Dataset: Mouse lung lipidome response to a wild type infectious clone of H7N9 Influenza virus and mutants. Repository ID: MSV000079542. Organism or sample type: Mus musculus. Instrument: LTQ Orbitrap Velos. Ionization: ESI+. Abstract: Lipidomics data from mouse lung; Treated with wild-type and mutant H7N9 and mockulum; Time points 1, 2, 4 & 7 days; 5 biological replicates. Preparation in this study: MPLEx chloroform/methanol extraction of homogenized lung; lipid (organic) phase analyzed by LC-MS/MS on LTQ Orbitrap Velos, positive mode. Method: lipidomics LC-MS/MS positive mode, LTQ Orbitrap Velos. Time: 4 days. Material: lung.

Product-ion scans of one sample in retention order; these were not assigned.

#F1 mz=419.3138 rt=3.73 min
85.048 14
127.072 60
148.940 15
275.096 100
293.117 38
321.034 5
331.084 4
359.078 7
361.137 5
375.344 10
387.230 15
401.178 16
402.344 8

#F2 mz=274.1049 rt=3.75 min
128.104 7
147.071 5
173.053 37
202.950 100
213.983 4
242.155 13
256.096 11
257.142 14

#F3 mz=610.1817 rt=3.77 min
149.044 18
167.055 4
184.072 6
221.083 30
239.094 17
266.997 4
281.050 15
285.009 33
299.060 22
344.976 5
355.068 100
400.983 12
415.035 10
418.994 6

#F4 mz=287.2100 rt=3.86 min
116.070 4
155.117 27
177.067 69
255.180 29
287.207 100

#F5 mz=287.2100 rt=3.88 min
177.051 62
184.160 100
227.148 12
228.166 8
242.184 10
243.253 6
255.148 67
269.106 16
270.128 25

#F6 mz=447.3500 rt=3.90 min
98.992 7
141.129 47
167.066 5
288.283 8
289.121 51
307.132 20
311.252 7
389.267 6
402.066 8
415.246 8
429.346 17
430.957 100
431.946 5

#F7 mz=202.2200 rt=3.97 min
100.123 9
102.134 14
105.143 5
114.051 34
120.054 9
127.993 5
142.139 100
159.057 6
160.001 5
160.929 10
166.002 4
167.160 15
170.040 20
184.070 45
184.989 84

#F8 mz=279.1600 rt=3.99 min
149.027 30
167.030 8
204.969 100
235.089 4
243.224 13
247.114 6
261.190 47

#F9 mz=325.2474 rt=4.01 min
255.134 10
272.162 25
273.219 20
290.200 100
291.151 12
307.218 36
308.204 68

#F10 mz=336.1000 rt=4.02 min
136.060 9
204.123 100
213.051 53
259.012 50
291.037 31
300.202 6
318.213 11

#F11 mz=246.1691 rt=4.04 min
158.022 8
186.053 12
187.095 9
201.016 13
203.031 100
246.167 22

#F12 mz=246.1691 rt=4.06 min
138.156 6
155.178 5
177.006 5
187.081 35
187.993 8
202.985 100
214.161 6
228.177 11
229.027 24

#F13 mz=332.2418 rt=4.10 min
85.117 51
86.037 13
103.090 6
135.144 7
144.187 6
144.992 48
146.027 12
153.156 13
154.193 9
172.066 6
187.170 4
189.123 5
199.162 5
205.107 4
217.205 5
219.098 7
255.076 53
256.150 29
273.175 100
274.148 79
288.172 9
291.330 6
297.188 10
301.268 8
305.301 5
315.193 55

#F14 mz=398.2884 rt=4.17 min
199.160 5
213.163 4
299.369 10
300.081 5
317.254 17
325.225 100
335.178 74
336.044 6
339.278 4
340.246 4
353.252 74
363.285 6
366.327 11
380.310 50
381.357 13

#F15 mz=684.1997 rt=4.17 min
149.044 47
167.055 12
221.083 39
223.062 5
225.042 43
239.094 16
281.050 15
285.008 37
299.060 21
324.986 8
341.016 58
342.997 6
344.975 4
355.068 33
359.027 100
400.984 15
418.994 7

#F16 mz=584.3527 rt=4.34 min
184.065 11
412.163 100
413.194 6
434.221 9
466.307 19
493.819 5
498.570 5
503.341 6
516.306 20
521.500 8
526.097 8
534.403 50
548.476 12
552.449 40
566.345 90
567.209 15

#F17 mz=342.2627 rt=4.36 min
104.137 4
183.058 6
201.113 4
257.100 8
261.236 12
269.197 10
279.233 15
281.109 4
284.120 6
297.171 100
298.118 7
299.074 4
300.077 6
306.219 5
307.179 6
310.228 5
314.121 5
324.269 49
325.169 46

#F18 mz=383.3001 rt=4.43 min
103.143 5
273.252 5
325.233 100
338.106 18
339.207 4
365.210 12
366.188 5

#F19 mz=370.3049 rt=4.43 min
116.968 25
149.044 4
195.035 100
207.100 16
268.949 6
310.997 7
328.079 8
329.007 6

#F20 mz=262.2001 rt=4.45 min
116.070 100
136.878 23
147.191 20
198.122 56
230.148 90
244.133 22
253.916 19
258.189 22

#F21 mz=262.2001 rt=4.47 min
79.005 8
89.020 17
91.013 10
97.072 11
127.142 10
156.938 9
160.129 9
161.000 22
178.135 15
184.209 16
195.129 34
199.078 31
203.160 31
212.192 13
215.088 20
217.204 73
217.871 32
219.108 21
220.122 15
221.939 11
226.180 13
227.059 46
230.075 49
231.249 15
235.172 12
244.164 100
245.125 92
254.258 20

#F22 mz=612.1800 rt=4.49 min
281.046 6
355.079 49
356.089 37
357.069 100
371.166 5
373.184 5
427.408 5
491.142 4
567.309 7
579.029 12
580.363 5
594.385 8
595.301 7

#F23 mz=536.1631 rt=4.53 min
149.044 53
167.055 13
221.083 12
223.062 11
225.041 4
239.093 6
281.050 71
299.061 100
326.964 5
341.017 9
344.975 23
359.027 15
415.035 45

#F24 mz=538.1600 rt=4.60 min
147.065 6
149.044 88
150.043 9
151.041 21
167.055 16
221.083 14
222.083 6
223.076 8
225.054 5
239.093 6
281.050 59
282.050 29
283.047 73
299.061 78
300.062 39
301.058 100
328.964 8
341.014 7
343.014 8
344.976 10
345.974 9
346.972 30
359.028 6
361.024 18
415.038 7
416.035 12
417.033 76
505.106 5

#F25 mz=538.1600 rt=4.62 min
281.077 7
283.113 12
505.142 38
520.263 7
521.191 100

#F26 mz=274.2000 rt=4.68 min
201.016 8
203.031 100
214.084 8

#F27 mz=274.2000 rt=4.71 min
202.992 100
211.197 6
229.178 27
256.199 9
257.165 16

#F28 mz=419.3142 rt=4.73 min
127.047 59
148.918 6
260.762 4
265.194 10
275.149 100
287.153 4
293.206 35
321.082 6
348.048 4
356.128 14
373.356 8
374.190 11
377.123 8
383.428 5
387.125 14
391.169 5
401.167 18
402.153 15

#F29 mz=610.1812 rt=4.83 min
149.044 15
167.055 4
184.072 4
221.083 26
239.094 13
266.998 4
281.050 15
285.009 30
299.061 20
344.976 6
355.068 100
400.984 11
415.035 9
418.995 7
425.324 8

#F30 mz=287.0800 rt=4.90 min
177.042 100
227.191 12
242.099 12
245.114 4
269.239 40
270.240 20

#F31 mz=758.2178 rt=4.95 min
105.913 6
149.044 71
167.055 19
184.072 78
200.893 7
221.083 38
225.042 37
239.093 22
266.996 5
281.050 71
285.008 20
289.685 7
299.060 100
317.803 6
337.149 5
341.016 48
344.974 30
355.068 47
359.027 69
400.988 5
415.033 45
476.508 6
525.093 6
678.465 6
704.476 8

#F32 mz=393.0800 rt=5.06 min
155.010 7
163.015 5
239.045 5
337.022 100
393.085 88

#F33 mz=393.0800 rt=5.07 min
154.925 17
337.024 100
348.194 4
361.263 5
375.167 11

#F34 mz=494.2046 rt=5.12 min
131.084 4
183.128 6
257.275 5
294.193 4
305.316 4
333.134 5
338.282 4
364.302 9
373.114 6
386.799 6
390.417 9
396.274 5
413.314 8
421.389 5
423.346 16
431.388 17
432.010 9
446.394 5
449.286 100
450.389 18
462.280 10
465.339 9
476.214 62
477.217 21
478.124 9
485.823 4

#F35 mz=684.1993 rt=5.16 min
149.044 27
167.056 8
221.083 31
223.063 5
225.042 28
239.094 18
281.051 11
285.009 21
299.061 9
324.984 4
341.017 59
355.068 54
359.027 100
400.984 14
418.999 4
429.087 31

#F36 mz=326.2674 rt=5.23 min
98.984 8
129.017 5
151.190 7
152.061 12
153.069 68
160.903 7
164.920 12
171.080 11
195.773 6
208.169 10
212.069 6
215.023 8
220.974 8
228.091 8
229.099 25
233.035 100
238.917 6
240.988 11
247.263 7
251.046 47
253.988 7
298.306 8

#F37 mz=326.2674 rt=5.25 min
174.983 13
183.118 5
250.940 100
253.119 5
256.168 5
263.156 13
266.125 4
267.304 6
270.155 8
274.223 4
280.307 8
281.184 42
281.955 5
282.981 4
285.085 10
290.040 5
291.188 8
294.168 8
298.159 10
308.267 62
309.137 24

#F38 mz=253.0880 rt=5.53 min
127.039 5
177.007 5
193.137 6
195.033 24
197.129 15
207.251 12
209.127 4
211.050 13
217.158 22
221.004 5
235.170 100
236.136 10

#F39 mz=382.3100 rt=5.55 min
103.022 100
174.992 45
207.135 4
219.157 7
251.261 5
256.180 5
268.271 4
283.341 8
290.163 5
301.265 12
308.074 5
319.112 18
319.852 5
322.099 12
323.232 65
337.216 66
338.210 6
339.075 4
346.135 6
347.161 7
350.325 7
360.814 5
364.207 40
365.282 7

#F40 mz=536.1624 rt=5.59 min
149.044 57
167.054 13
221.083 12
223.062 12
225.041 4
239.093 6
281.050 74
299.060 100
326.964 6
341.016 10
344.975 24
359.027 15
415.035 46

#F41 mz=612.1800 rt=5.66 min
149.044 25
167.055 6
221.083 30
222.084 9
223.079 14
239.094 14
240.094 4
241.090 9
281.049 17
283.048 9
285.008 32
286.007 11
287.005 21
299.060 16
300.063 6
301.056 11
346.971 5
355.068 62
356.070 39
357.066 100
402.980 16
417.036 9
420.992 6

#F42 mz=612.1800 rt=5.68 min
281.124 5
283.086 6
355.096 58
356.161 39
357.074 100
357.765 6
373.106 6
427.409 8
567.378 6
579.235 8
594.610 14
595.366 5

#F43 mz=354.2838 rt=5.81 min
103.039 100
175.035 77
291.171 5
309.160 12
336.275 20
337.224 43

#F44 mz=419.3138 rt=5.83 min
71.041 7
127.021 53
149.021 16
265.146 14
275.085 100
293.184 43
345.137 7
356.275 7
359.127 5
361.141 7
374.360 15
375.147 7
383.134 12
384.407 5
387.215 8
401.437 25

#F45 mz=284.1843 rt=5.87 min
158.206 6
166.145 4
196.130 5
201.997 6
223.029 11
224.060 13
238.197 8
239.071 100
239.741 6
241.917 8
242.834 6
248.268 16
249.128 5
252.097 8
266.152 75
267.164 37

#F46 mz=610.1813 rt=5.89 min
149.044 17
221.083 26
239.094 14
281.050 14
285.008 29
299.060 21
344.974 5
355.068 100
400.983 12
415.035 9
418.993 6
425.325 11

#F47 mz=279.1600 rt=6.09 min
148.985 22
163.153 4
204.995 100
219.049 4
243.179 7
261.111 41

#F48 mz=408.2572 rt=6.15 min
97.126 7
99.064 8
115.083 6
123.032 6
139.094 5
155.029 4
202.172 5
204.108 6
238.154 5
251.230 6
261.266 7
281.246 4
327.250 8
329.197 5
336.985 9
345.212 34
348.308 10
349.223 14
350.260 9
363.235 100
365.184 6
368.873 5
372.183 5
373.394 6
376.340 8
380.380 6
390.239 73
391.222 21

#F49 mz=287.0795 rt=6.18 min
176.984 100
199.128 6
204.995 7
225.050 5
227.108 24
242.149 13
245.154 10
269.139 35
270.229 10
271.124 4

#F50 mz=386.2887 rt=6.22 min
85.022 20
95.090 21
109.010 23
123.063 8
144.966 41
163.066 4
165.195 34
183.104 95
189.171 25
204.119 8
207.178 21
225.207 7
243.172 5
283.177 6
295.204 4
297.299 4
309.249 14
323.258 26
327.139 81
328.281 5
341.153 50
343.053 4
368.206 24
369.282 20
386.294 100

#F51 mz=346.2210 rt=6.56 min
113.020 77
283.228 11
301.105 100
328.183 8
329.313 6
